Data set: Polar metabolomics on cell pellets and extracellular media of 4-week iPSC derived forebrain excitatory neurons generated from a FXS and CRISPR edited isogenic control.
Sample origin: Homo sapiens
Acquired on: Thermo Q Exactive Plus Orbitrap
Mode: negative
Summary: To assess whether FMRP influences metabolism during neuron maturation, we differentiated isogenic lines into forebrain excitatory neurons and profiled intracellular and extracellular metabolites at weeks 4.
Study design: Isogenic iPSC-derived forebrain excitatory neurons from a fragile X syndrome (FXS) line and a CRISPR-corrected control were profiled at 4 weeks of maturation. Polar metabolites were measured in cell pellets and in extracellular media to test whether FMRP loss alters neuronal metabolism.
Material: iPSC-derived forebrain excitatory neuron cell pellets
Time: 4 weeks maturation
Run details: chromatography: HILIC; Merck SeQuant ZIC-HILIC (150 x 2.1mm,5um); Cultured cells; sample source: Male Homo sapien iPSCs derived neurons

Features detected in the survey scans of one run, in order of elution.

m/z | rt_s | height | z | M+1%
224.094 | 243 | 2.1e5 | - | -
229.084 | 243 | 2.0e5 | - | -
226.073 | 243 | 2.0e5 | - | -
242.105 | 243 | 2.0e5 | - | -
251.105 | 243 | 1.9e5 | - | -
227.105 | 243 | 1.9e5 | - | -
212.058 | 243 | 1.9e5 | - | -
241.084 | 243 | 1.8e5 | - | -
223.074 | 243 | 1.7e5 | - | -
190.062 | 243 | 1.6e5 | - | -
232.084 | 243 | 1.6e5 | - | -
269.116 | 243 | 1.5e5 | - | -
244.084 | 243 | 1.5e5 | - | -
253.085 | 243 | 1.5e5 | - | -
266.117 | 243 | 1.5e5 | - | -
222.078 | 243 | 1.4e5 | - | -
181.051 | 243 | 1.4e5 | - | -
121.059 | 243 | 1.4e5 | - | -
123.055 | 245 | 1.2e6 | 1 | 6
122.035 | 245 | 1.1e6 | - | -
186.078 | 245 | 1.1e6 | 1 | 10
163.062 | 245 | 1.1e6 | - | -
90.009 | 245 | 1.0e6 | - | -
147.067 | 245 | 1.0e6 | 1 | 8
175.062 | 245 | 9.7e5 | - | -
198.078 | 245 | 7.6e5 | 1 | 9
146.071 | 245 | 7.3e5 | - | -
172.062 | 245 | 7.3e5 | - | -
189.078 | 245 | 7.1e5 | - | -
187.062 | 245 | 6.7e5 | - | -
93.008 | 245 | 6.4e5 | - | -
173.046 | 245 | 6.3e5 | - | -
146.035 | 245 | 6.0e5 | - | -
213.089 | 245 | 5.9e5 | - | -
160.051 | 245 | 5.9e5 | - | -
177.078 | 245 | 5.9e5 | - | -
149.046 | 245 | 5.4e5 | - | -
202.073 | 245 | 5.2e5 | - | -
184.062 | 245 | 5.2e5 | - | -
108.019 | 245 | 5.1e5 | - | -
116.024 | 245 | 5.0e5 | - | -
119.024 | 245 | 4.9e5 | - | -
210.078 | 245 | 4.9e5 | - | -
190.073 | 245 | 4.8e5 | - | -
216.089 | 245 | 4.5e5 | - | -
183.067 | 245 | 4.4e5 | - | -
214.073 | 245 | 4.3e5 | - | -
158.046 | 245 | 4.3e5 | - | -
201.078 | 245 | 4.1e5 | - | -
114.019 | 245 | 4.0e5 | - | -
212.094 | 245 | 3.9e5 | - | -
89.013 | 245 | 3.9e5 | - | -
156.056 | 245 | 3.8e5 | - | -
155.036 | 245 | 3.7e5 | - | -
161.082 | 245 | 3.7e5 | - | -
200.094 | 245 | 3.6e5 | - | -
134.046 | 245 | 3.4e5 | - | -
117.020 | 245 | 3.2e5 | - | -
150.030 | 245 | 3.2e5 | - | -
120.019 | 245 | 3.2e5 | - | -
203.093 | 245 | 3.2e5 | - | -
123.019 | 245 | 3.1e5 | - | -
164.046 | 245 | 3.1e5 | - | -
165.077 | 245 | 3.0e5 | - | -
188.057 | 245 | 3.0e5 | - | -
200.057 | 245 | 3.0e5 | - | -
152.046 | 245 | 3.0e5 | - | -
158.072 | 245 | 2.9e5 | - | -
169.051 | 245 | 2.9e5 | - | -
147.030 | 245 | 2.9e5 | - | -
191.057 | 245 | 2.8e5 | - | -
159.030 | 245 | 2.8e5 | - | -
142.040 | 245 | 2.7e5 | - | -
158.035 | 245 | 2.7e5 | - | -
211.074 | 245 | 2.6e5 | - | -
135.030 | 245 | 2.6e5 | - | -
135.067 | 245 | 2.5e5 | - | -
199.062 | 245 | 2.5e5 | - | -
178.062 | 245 | 2.4e5 | - | -
138.030 | 245 | 2.4e5 | - | -
162.078 | 245 | 2.3e5 | - | -
135.019 | 245 | 2.1e5 | - | -
98.035 | 245 | 2.1e5 | - | -
160.062 | 245 | 2.1e5 | - | -
143.035 | 245 | 2.1e5 | - | -
176.046 | 245 | 2.0e5 | - | -
203.057 | 245 | 2.0e5 | - | -
182.047 | 245 | 2.0e5 | - | -
162.030 | 245 | 1.8e5 | - | -
172.051 | 245 | 1.8e5 | - | -
148.062 | 245 | 1.8e5 | - | -
151.062 | 245 | 1.8e5 | - | -
197.083 | 245 | 1.8e5 | - | -
170.046 | 245 | 1.7e5 | - | -
201.089 | 245 | 1.6e5 | - | -
177.041 | 245 | 1.6e5 | - | -
217.073 | 245 | 1.6e5 | - | -
144.019 | 245 | 1.5e5 | - | -
176.057 | 245 | 1.5e5 | - | -
137.046 | 245 | 1.5e5 | - | -
